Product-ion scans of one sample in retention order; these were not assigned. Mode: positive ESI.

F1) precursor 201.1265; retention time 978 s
```text
95.968   9;
115.053   30;
116.920   10;
117.056   14;
118.066   100;
120.952   27;
122.949   36;
130.065   38;
131.977   10;
132.082   21;
137.985   9;
138.952   32;
140.051   24;
140.960   29;
142.067   16;
143.073   89;
144.049   13;
144.081   26;
146.062   16;
147.081   9;
150.953   12;
156.964   25;
158.970   14;
160.979   10;
170.072   10;
174.972   10;
174.992   10;
176.986   9
```

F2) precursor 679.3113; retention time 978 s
```text
186.133   9;
209.146   8;
213.090   13;
213.132   8;
226.145   10;
235.086   12;
239.142   8;
262.708   9;
265.123   8;
293.120   8;
299.242   8;
302.173   8;
320.175   33;
321.171   20;
332.145   41;
333.150   15;
342.236   8;
342.891   8;
348.167   100;
349.169   16;
350.170   8;
451.203   9;
470.271   8;
482.186   8;
490.967   8;
497.279   14;
643.034   8;
679.303   30
```

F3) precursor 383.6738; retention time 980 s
```text
102.970   38;
120.077   48;
129.102   100;
136.079   46;
141.071   52;
156.081   60;
169.098   48;
169.138   55;
173.133   46;
183.082   56;
198.082   77;
201.125   45;
203.063   59;
213.088   43;
215.140   86;
216.139   48;
224.101   36;
231.066   37;
241.140   45;
247.064   45;
252.085   41;
293.103   55;
304.077   38;
308.169   44;
316.709   38;
322.207   50;
323.138   52;
381.180   40
```

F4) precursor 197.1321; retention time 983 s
```text
84.948   16;
94.131   16;
99.876   14;
116.947   14;
120.954   49;
121.972   13;
122.946   65;
122.949   28;
126.104   18;
130.966   18;
132.901   16;
138.952   100;
139.951   26;
140.961   28;
141.960   14;
152.105   14;
156.978   69;
157.024   17;
157.957   24;
158.961   19;
160.980   17;
164.917   23;
168.966   18;
174.974   37;
174.992   30;
175.970   16;
178.080   17;
180.918   33
```

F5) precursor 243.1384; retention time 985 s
```text
110.028   42;
118.925   63;
120.953   51;
121.097   50;
122.958   56;
124.039   100;
124.087   47;
132.100   62;
134.942   43;
136.873   42;
138.963   46;
141.069   47;
141.104   76;
149.043   44;
150.027   42;
152.115   46;
153.028   47;
160.076   66;
168.920   51;
170.051   44;
175.972   45;
186.926   45;
202.810   46;
205.932   44;
208.933   43;
210.880   44;
213.920   51;
217.037   55
```

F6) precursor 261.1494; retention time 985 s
```text
120.082   17;
120.955   15;
121.027   20;
123.088   14;
129.069   22;
129.114   16;
132.018   16;
132.102   100;
133.050   16;
144.043   14;
151.008   15;
151.129   14;
152.107   23;
154.075   17;
156.082   16;
157.995   16;
161.013   14;
163.124   14;
170.054   15;
170.108   14;
185.030   18;
198.926   26;
199.011   15;
202.912   14;
227.057   15;
230.927   20;
234.953   27;
236.959   27
```

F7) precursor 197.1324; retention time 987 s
```text
53.024   24;
71.917   22;
109.984   19;
112.012   22;
117.057   16;
117.933   17;
120.149   17;
120.955   85;
122.949   49;
124.001   22;
130.989   20;
136.004   17;
137.052   16;
138.953   100;
140.962   62;
141.963   19;
150.942   16;
156.887   19;
156.965   54;
157.967   18;
158.971   67;
160.902   19;
168.961   17;
169.947   23;
174.973   58;
176.910   17;
193.947   16;
194.906   25
```

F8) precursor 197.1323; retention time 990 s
```text
75.969   17;
116.928   15;
120.953   51;
121.957   24;
122.949   89;
124.857   25;
130.998   18;
132.079   21;
134.944   19;
138.955   100;
140.963   27;
141.958   17;
145.091   28;
149.835   23;
150.958   16;
153.935   15;
156.961   78;
157.954   25;
158.971   47;
166.956   22;
168.969   14;
170.978   16;
174.972   40;
175.005   20;
176.979   32;
180.944   18;
181.957   16;
193.015   15
```

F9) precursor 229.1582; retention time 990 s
```text
116.070   54;
120.953   100;
121.946   25;
121.992   38;
122.953   24;
125.037   25;
129.094   27;
138.020   24;
138.968   64;
139.968   23;
142.067   25;
149.009   37;
151.019   30;
156.974   31;
160.910   25;
164.053   29;
168.930   33;
174.988   44;
181.097   28;
184.968   38;
190.021   26;
193.953   29;
194.840   26;
194.943   26;
197.016   33;
204.985   33;
212.921   28;
227.028   25
```

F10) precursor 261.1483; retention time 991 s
```text
104.961   39;
120.062   43;
131.001   49;
132.101   44;
134.942   40;
136.048   39;
137.980   42;
140.996   45;
142.986   42;
143.074   38;
143.960   38;
145.957   43;
154.080   40;
163.022   40;
170.066   38;
172.064   43;
174.976   40;
197.139   38;
198.930   65;
212.927   39;
216.934   54;
217.935   39;
218.941   57;
220.927   39;
227.903   42;
234.955   100;
236.942   46;
242.181   39
```

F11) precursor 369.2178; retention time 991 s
```text
119.051   66;
124.096   47;
127.086   67;
129.102   100;
130.062   59;
146.055   69;
166.061   43;
166.866   45;
168.078   57;
172.111   77;
182.059   56;
195.079   84;
197.164   46;
210.099   48;
215.143   51;
222.120   45;
224.125   48;
242.082   45;
256.087   62;
281.216   44;
292.102   62;
293.117   45;
301.679   48;
306.109   59;
316.118   52;
323.135   64;
324.205   55;
354.893   59
```

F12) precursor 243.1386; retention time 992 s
```text
53.936   22;
60.997   24;
113.106   22;
121.047   24;
124.038   19;
126.046   19;
130.071   19;
132.102   40;
138.027   20;
140.003   23;
140.090   21;
140.922   19;
141.101   100;
153.009   21;
156.106   26;
157.027   22;
164.071   31;
165.078   22;
165.917   22;
166.086   19;
168.927   21;
170.934   19;
173.088   22;
180.071   20;
196.055   21;
198.930   24;
232.935   19;
241.114   22
```

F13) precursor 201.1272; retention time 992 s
```text
44.991   22;
112.027   20;
115.056   52;
116.054   24;
117.059   83;
118.066   66;
119.068   20;
120.953   36;
122.949   85;
123.967   20;
127.055   20;
130.064   54;
132.080   60;
134.958   19;
138.958   68;
140.958   47;
142.066   24;
143.074   100;
144.083   59;
146.057   41;
155.064   23;
156.959   57;
157.079   32;
157.960   24;
158.971   68;
159.093   38;
165.078   21;
174.970   22
```

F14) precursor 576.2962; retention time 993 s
```text
120.141   38;
128.057   38;
136.070   38;
147.109   36;
186.119   64;
195.140   41;
213.211   36;
217.114   52;
239.118   42;
263.147   48;
274.098   45;
317.190   42;
320.170   100;
321.177   45;
348.167   99;
349.173   58;
349.209   40;
369.141   40;
372.191   38;
381.650   40;
415.726   40;
425.900   39;
456.198   40;
464.245   37;
503.310   38;
526.507   40;
573.293   46;
576.291   54
```

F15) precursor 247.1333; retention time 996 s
```text
110.029   15;
113.109   35;
120.085   15;
124.041   19;
129.101   49;
130.087   21;
132.105   47;
133.105   15;
134.942   15;
136.076   24;
138.127   15;
139.089   28;
141.071   17;
141.103   100;
142.105   24;
144.108   15;
149.132   15;
150.130   16;
151.082   16;
152.144   23;
156.106   25;
162.934   15;
166.088   22;
180.143   16;
184.150   17;
187.930   15;
201.946   16;
241.161   17
```

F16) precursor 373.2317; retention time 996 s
```text
120.079   14;
129.103   84;
130.108   9;
136.077   11;
140.089   12;
141.105   12;
143.120   15;
147.110   19;
156.101   30;
157.133   10;
183.111   15;
187.078   11;
187.143   10;
200.129   10;
201.124   100;
202.139   10;
213.122   12;
229.122   15;
240.136   61;
244.086   11;
256.086   12;
257.074   10;
258.149   9;
259.173   12;
260.198   23;
267.107   12;
319.116   9;
353.227   10
```

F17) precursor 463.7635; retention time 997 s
```text
129.105   26;
159.077   11;
169.099   16;
173.091   14;
195.034   9;
197.125   12;
201.090   13;
201.127   13;
201.141   10;
213.094   12;
215.139   100;
216.140   13;
229.116   16;
240.140   10;
243.128   13;
244.130   12;
247.130   15;
279.136   15;
298.058   9;
352.137   11;
366.177   11;
391.720   15;
413.226   11;
413.674   10;
423.736   10;
426.237   10;
443.214   13;
460.240   12
```

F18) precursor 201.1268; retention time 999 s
```text
79.899   16;
115.054   50;
116.929   17;
117.056   36;
118.066   76;
120.953   26;
120.979   12;
122.949   38;
127.055   17;
128.052   12;
130.067   31;
131.067   15;
132.081   64;
132.104   13;
132.965   14;
134.948   13;
138.957   19;
140.958   17;
142.067   43;
142.948   14;
143.074   100;
144.080   17;
145.047   12;
146.061   28;
148.977   19;
155.063   24;
156.966   25;
160.940   12
```

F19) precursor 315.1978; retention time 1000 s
```text
120.083   45;
125.070   26;
129.101   51;
136.075   30;
141.066   30;
141.105   27;
149.055   42;
164.120   39;
183.047   26;
206.080   31;
209.137   59;
215.139   100;
217.090   27;
241.068   26;
242.933   26;
245.078   37;
246.128   28;
251.114   26;
258.919   28;
260.133   41;
273.888   35;
278.082   29;
283.134   30;
285.111   38;
294.078   27;
294.923   33;
296.117   26;
296.908   27
```

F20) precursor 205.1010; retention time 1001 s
```text
65.902   10;
115.053   34;
116.059   10;
117.059   57;
118.065   100;
119.068   21;
120.950   14;
125.079   11;
127.050   17;
127.976   9;
130.065   34;
131.072   14;
132.081   33;
133.084   14;
138.964   24;
140.048   15;
142.066   51;
143.076   85;
143.864   11;
144.078   40;
145.079   17;
146.060   32;
147.085   11;
153.006   10;
156.973   15;
158.079   10;
173.947   10;
183.018   10
```

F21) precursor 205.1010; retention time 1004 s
```text
79.888   12;
81.962   10;
96.953   9;
115.053   73;
116.061   12;
116.930   10;
117.060   36;
118.066   100;
119.069   16;
120.953   19;
121.987   12;
124.949   11;
128.049   16;
129.114   12;
130.063   58;
132.079   33;
137.957   12;
138.962   16;
140.049   17;
142.008   10;
142.065   67;
143.072   51;
144.081   43;
145.048   10;
146.061   36;
156.976   14;
159.095   10;
198.882   12
```

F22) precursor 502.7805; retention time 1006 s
```text
118.086   55;
129.102   40;
145.097   53;
147.112   41;
159.096   33;
173.097   90;
175.072   40;
185.127   38;
189.085   73;
189.123   100;
201.129   36;
212.099   38;
226.151   33;
231.095   35;
240.102   44;
242.148   33;
263.108   45;
265.120   33;
280.160   43;
289.073   52;
312.776   34;
344.179   33;
349.187   38;
353.177   31;
358.198   39;
399.708   62;
421.733   57;
500.271   39
```

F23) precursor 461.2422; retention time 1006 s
```text
127.100   49;
129.101   100;
136.077   52;
148.107   39;
156.099   50;
157.111   38;
166.084   51;
170.091   47;
173.128   49;
181.066   58;
184.063   38;
184.105   50;
186.089   47;
186.123   47;
198.090   50;
203.107   46;
209.097   38;
215.139   60;
228.129   44;
230.127   62;
231.091   55;
236.111   38;
247.132   67;
267.171   43;
311.167   59;
313.118   44;
321.183   54;
328.652   40
```

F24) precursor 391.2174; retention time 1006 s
```text
120.081   37;
129.067   33;
129.102   100;
143.118   32;
148.056   35;
169.100   35;
173.129   28;
201.085   29;
203.142   29;
215.140   73;
229.159   57;
230.133   27;
235.112   28;
240.139   30;
243.133   30;
244.163   26;
259.098   38;
275.207   32;
283.140   34;
307.168   76;
309.180   67;
310.218   32;
342.178   35;
355.188   80;
356.185   27;
357.207   47;
373.198   76;
391.217   30
```

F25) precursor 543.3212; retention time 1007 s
```text
127.087   8;
129.103   49;
130.088   26;
136.079   7;
145.097   20;
147.114   70;
155.084   13;
173.093   28;
188.072   9;
197.130   40;
212.141   12;
225.124   23;
230.151   28;
240.130   8;
248.161   100;
249.164   20;
268.167   18;
283.177   11;
296.163   42;
297.166   8;
301.185   12;
319.200   21;
320.206   12;
351.202   12;
386.463   7;
397.210   11;
525.301   12;
543.315   70
```

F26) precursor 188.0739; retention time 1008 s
```text
112.993   17;
113.952   15;
115.054   23;
117.054   37;
118.066   39;
119.073   20;
120.955   48;
126.093   27;
136.069   21;
136.973   23;
138.956   21;
139.996   22;
140.960   20;
142.064   42;
143.074   100;
144.077   21;
156.962   23;
156.982   27;
160.910   20;
162.052   16;
162.927   18;
168.040   21;
170.059   18;
170.903   20;
172.968   18;
176.033   19;
176.895   22;
176.979   20
```

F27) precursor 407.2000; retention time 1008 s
```text
129.103   43;
130.065   27;
137.080   46;
138.055   100;
140.079   29;
155.086   50;
155.117   29;
156.079   30;
157.106   35;
157.129   31;
164.106   33;
166.061   40;
169.073   28;
171.112   33;
177.065   35;
180.060   28;
181.094   28;
183.115   32;
184.109   31;
189.125   29;
197.105   26;
205.061   37;
213.126   28;
227.105   27;
231.115   28;
252.133   29;
288.074   35;
311.187   35
```

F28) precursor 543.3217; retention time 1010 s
```text
129.101   60;
130.088   33;
145.100   23;
147.115   60;
173.093   31;
173.132   15;
187.073   15;
197.130   43;
212.142   14;
213.127   16;
225.123   20;
226.127   17;
230.113   15;
230.150   36;
240.137   19;
241.157   15;
248.162   100;
249.169   18;
268.166   20;
269.176   17;
294.106   14;
296.165   27;
319.203   21;
327.141   17;
393.144   15;
397.210   34;
426.253   17;
543.314   30
```

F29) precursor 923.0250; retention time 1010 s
```text
112.841   9;
127.059   8;
136.007   8;
138.060   9;
164.081   9;
214.092   10;
216.090   10;
246.114   8;
249.002   8;
274.097   9;
321.034   9;
321.933   13;
351.132   9;
356.935   10;
359.943   11;
371.982   8;
474.259   10;
565.954   12;
589.803   11;
620.034   10;
623.217   9;
646.847   8;
660.742   9;
677.979   49;
789.987   47;
791.356   8;
896.649   9;
923.013   100
```

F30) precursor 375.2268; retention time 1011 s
```text
120.080   39;
129.101   100;
133.065   47;
147.107   38;
166.089   67;
175.083   38;
185.163   38;
187.105   39;
197.136   48;
199.074   38;
201.126   58;
216.100   56;
227.106   44;
229.120   39;
230.112   44;
236.141   37;
244.093   82;
245.076   41;
247.127   35;
256.165   35;
257.129   54;
261.150   36;
263.139   42;
273.120   40;
279.135   76;
281.073   51;
310.193   42;
342.235   52
```

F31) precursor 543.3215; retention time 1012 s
```text
120.078   39;
129.067   44;
129.103   100;
130.087   42;
132.102   44;
147.109   38;
155.083   75;
173.094   49;
173.133   48;
186.093   51;
188.066   41;
201.087   66;
201.125   40;
213.084   46;
215.146   43;
226.125   63;
226.154   64;
243.134   38;
244.137   45;
249.097   45;
263.147   42;
286.175   48;
296.164   55;
309.195   40;
319.194   62;
332.655   35;
397.231   39;
543.314   38
```

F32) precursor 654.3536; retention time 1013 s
```text
53.025   25;
69.031   22;
129.101   89;
168.062   21;
185.093   30;
187.106   30;
203.105   32;
204.092   34;
213.089   44;
215.139   100;
226.124   28;
229.118   27;
256.090   29;
270.104   24;
285.111   24;
286.174   24;
287.138   34;
292.124   22;
318.116   23;
331.152   22;
348.139   23;
369.178   24;
412.217   46;
416.180   27;
422.207   37;
440.215   90;
441.212   31;
505.247   26
```

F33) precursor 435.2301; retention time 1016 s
```text
120.083   14;
147.112   9;
150.029   9;
150.059   8;
166.055   38;
171.113   9;
186.087   9;
187.108   10;
200.138   8;
201.125   28;
203.103   48;
204.104   13;
207.121   11;
215.145   12;
217.085   18;
217.121   14;
225.161   11;
226.119   8;
226.155   8;
243.138   12;
247.129   12;
255.139   8;
265.123   100;
266.128   12;
270.183   19;
354.137   10;
433.213   10;
435.234   13
```

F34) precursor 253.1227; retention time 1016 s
```text
55.927   8;
108.921   8;
120.083   100;
121.084   11;
121.897   7;
124.992   7;
129.103   7;
131.046   7;
132.073   9;
139.086   8;
141.092   8;
149.937   8;
152.063   7;
167.010   7;
168.933   7;
179.061   7;
180.921   7;
184.063   8;
198.932   25;
198.957   7;
200.065   7;
200.929   7;
201.155   7;
204.926   10;
208.919   7;
216.946   14;
228.964   7;
245.033   8
```

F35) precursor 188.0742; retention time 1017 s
```text
57.038   29;
97.090   39;
104.107   43;
115.057   35;
116.059   26;
118.069   52;
119.064   53;
120.955   28;
120.970   32;
126.095   23;
130.081   21;
132.082   27;
136.917   46;
138.958   25;
139.970   48;
140.046   35;
140.972   27;
142.066   41;
143.071   69;
144.082   67;
146.053   32;
146.996   44;
154.026   25;
156.961   100;
156.979   14;
160.910   42;
164.979   29;
174.976   64
```

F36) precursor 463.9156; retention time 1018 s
```text
157.061   12;
185.057   15;
186.093   10;
199.073   19;
201.090   21;
215.141   100;
216.098   48;
219.133   11;
226.082   11;
230.126   11;
243.136   13;
244.093   16;
257.145   16;
267.111   21;
273.143   14;
307.178   13;
312.680   15;
324.184   12;
325.165   12;
333.679   12;
342.199   12;
345.166   12;
352.198   12;
354.170   80;
354.669   25;
378.137   10;
396.153   14;
454.245   18
```

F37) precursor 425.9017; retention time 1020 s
```text
120.083   43;
129.101   33;
132.104   23;
133.061   58;
166.084   39;
187.110   56;
189.087   23;
189.120   23;
191.116   30;
203.102   26;
215.139   100;
226.117   23;
227.105   24;
234.105   33;
267.114   26;
271.180   37;
310.170   23;
330.087   22;
345.160   26;
352.194   23;
354.171   79;
354.677   38;
356.142   37;
378.137   27;
381.223   42;
396.144   37;
399.236   24;
409.198   25
```

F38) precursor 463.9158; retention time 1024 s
```text
120.079   41;
129.067   44;
129.106   40;
136.077   43;
159.073   40;
171.115   44;
173.096   38;
185.093   74;
187.105   48;
189.118   44;
200.105   56;
201.129   55;
203.098   38;
213.083   38;
215.140   100;
226.083   42;
227.098   44;
228.134   39;
229.150   49;
242.114   41;
243.133   44;
244.095   85;
247.129   41;
253.137   41;
306.677   48;
332.111   39;
354.175   88;
462.220   42
```

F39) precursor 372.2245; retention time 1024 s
```text
120.079   17;
129.104   81;
130.102   18;
132.103   15;
136.076   29;
155.079   17;
158.119   12;
169.134   11;
173.130   100;
174.132   14;
181.062   25;
186.124   34;
187.117   18;
195.080   11;
195.113   13;
199.069   25;
201.128   18;
213.124   18;
215.138   13;
217.085   26;
229.119   12;
229.155   68;
243.136   12;
257.202   11;
279.149   12;
297.159   11;
322.214   13;
341.186   11
```

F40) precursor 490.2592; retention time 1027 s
```text
119.081   32;
120.080   32;
129.104   89;
132.104   34;
141.105   24;
144.064   25;
155.081   31;
156.077   100;
159.095   27;
193.101   30;
195.075   38;
197.128   30;
199.182   24;
201.124   42;
213.089   52;
215.140   24;
226.115   40;
230.116   39;
231.128   32;
241.085   33;
243.134   58;
252.100   24;
253.084   38;
260.205   24;
279.141   24;
284.176   26;
369.204   28;
371.195   36
```

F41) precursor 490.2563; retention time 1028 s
```text
120.081   33;
129.101   100;
130.053   27;
156.075   45;
156.106   46;
169.099   32;
170.100   34;
173.095   29;
178.058   31;
183.110   28;
187.069   34;
195.075   33;
197.126   41;
198.124   34;
201.120   65;
212.136   32;
215.140   27;
226.117   56;
229.119   36;
229.153   30;
230.116   57;
230.150   27;
231.120   28;
243.139   55;
267.128   28;
284.128   43;
309.152   30;
352.123   28
```

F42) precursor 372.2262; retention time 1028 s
```text
129.067   17;
129.103   100;
132.103   16;
136.076   17;
139.055   15;
145.066   20;
147.110   28;
173.130   61;
181.106   22;
182.084   23;
186.125   34;
187.146   25;
199.069   18;
201.126   27;
217.079   19;
222.127   16;
223.156   16;
224.108   17;
227.112   16;
229.157   57;
230.157   20;
240.134   40;
241.139   16;
245.079   22;
253.139   18;
258.145   19;
260.199   21;
369.173   16
```

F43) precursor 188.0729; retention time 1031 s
```text
103.052   59;
115.057   97;
117.059   62;
118.067   100;
119.012   12;
119.068   62;
122.953   63;
128.052   52;
130.058   51;
138.018   32;
140.053   41;
142.065   38;
143.086   74;
144.082   47;
145.081   47;
145.954   37;
148.020   37;
156.966   46;
158.969   40;
162.906   54;
165.035   56;
170.081   41;
170.962   33;
178.920   35
```

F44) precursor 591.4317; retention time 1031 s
```text
129.102   34;
130.107   28;
133.061   35;
158.118   100;
166.086   29;
169.134   32;
173.128   35;
195.076   34;
201.088   30;
201.121   29;
203.105   29;
215.144   38;
216.148   31;
226.158   46;
228.136   28;
229.122   51;
244.146   33;
251.111   31;
254.120   34;
259.143   28;
266.149   30;
267.095   31;
295.124   28;
336.226   27;
350.097   27;
361.147   35;
370.124   27;
408.240   34
```

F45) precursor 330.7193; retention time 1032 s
```text
127.086   27;
129.104   96;
132.099   36;
136.075   30;
140.083   31;
156.128   35;
157.109   64;
159.096   39;
171.110   28;
172.073   29;
173.088   41;
173.127   44;
174.135   46;
178.091   28;
195.081   27;
215.145   29;
224.181   25;
229.156   71;
231.171   26;
234.176   47;
239.150   25;
251.113   24;
263.141   28;
268.179   46;
269.176   28;
277.129   27;
284.221   24;
285.204   100
```

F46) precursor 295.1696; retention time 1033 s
```text
119.051   23;
120.050   17;
120.082   46;
123.044   28;
128.929   18;
129.102   23;
130.065   17;
131.048   25;
136.075   100;
137.101   18;
142.065   19;
147.047   41;
151.091   19;
157.077   25;
158.119   21;
159.098   27;
160.091   30;
164.076   19;
165.056   40;
166.093   32;
173.070   21;
177.082   25;
182.079   23;
185.105   16;
186.133   19;
194.092   27;
223.153   26;
251.099   17
```

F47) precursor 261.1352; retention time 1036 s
```text
82.969   31;
91.876   28;
110.099   28;
119.045   30;
120.083   100;
129.117   31;
130.067   39;
133.032   32;
138.921   28;
139.043   27;
141.066   28;
157.116   28;
163.013   28;
170.043   29;
176.067   30;
181.027   28;
183.993   31;
198.928   58;
200.926   47;
204.001   28;
209.068   30;
210.031   28;
216.938   48;
234.940   41;
234.988   28;
236.947   37;
244.071   29;
261.133   35
```

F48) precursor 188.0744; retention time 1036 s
```text
70.091   23;
76.904   25;
91.864   20;
115.052   67;
116.061   36;
116.924   17;
117.033   21;
117.062   37;
118.066   66;
120.950   21;
122.885   14;
122.953   19;
127.055   20;
128.043   23;
128.058   17;
129.044   18;
140.055   19;
142.068   52;
143.075   100;
144.079   52;
146.057   16;
152.149   19;
156.959   15;
156.978   20;
162.974   18;
164.902   20;
176.901   14;
181.967   21
```

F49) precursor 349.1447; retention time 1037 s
```text
120.080   52;
127.037   26;
129.102   77;
130.065   31;
136.074   100;
138.068   36;
139.089   33;
152.036   25;
155.081   40;
157.066   57;
159.096   35;
169.093   32;
176.123   37;
195.017   27;
197.093   36;
197.128   36;
213.066   24;
215.140   25;
217.115   38;
225.112   25;
228.105   30;
231.122   40;
237.170   24;
242.065   23;
249.177   38;
258.218   26;
270.068   35;
284.107   34
```

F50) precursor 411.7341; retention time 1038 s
```text
127.085   38;
129.104   92;
130.103   41;
136.077   56;
147.114   37;
155.084   46;
157.132   57;
159.078   50;
169.058   38;
187.108   100;
189.127   39;
201.124   63;
209.108   35;
213.119   39;
215.140   56;
226.152   46;
229.117   54;
229.154   46;
241.125   35;
242.185   48;
243.137   35;
247.099   40;
253.130   100;
254.152   44;
260.197   88;
262.078   36;
284.121   41;
341.266   40
```

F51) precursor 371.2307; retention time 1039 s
```text
120.081   24;
129.102   68;
130.086   11;
132.103   15;
141.103   12;
144.082   19;
155.088   12;
156.082   13;
173.133   10;
181.060   11;
188.071   29;
189.072   15;
197.129   11;
199.072   9;
215.140   100;
217.083   46;
218.069   17;
222.133   26;
229.099   16;
229.152   17;
231.054   10;
240.133   22;
245.077   17;
258.145   18;
260.197   12;
266.087   10;
276.120   10;
353.220   9
```

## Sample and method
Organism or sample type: Homo sapiens
Acquired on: maXis
Preparation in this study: Sputum collected in liquid nitrogen dewar; extracted with ethyl acetate and methanol; 1 hour HPLC run on maXis QTOF.
Run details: method: maXis, HPLC 1 hour; clinical group: cystic fibrosis; material: sputum
Study: HPLC CF Sputa Ex v St May 2014 maxis
Repository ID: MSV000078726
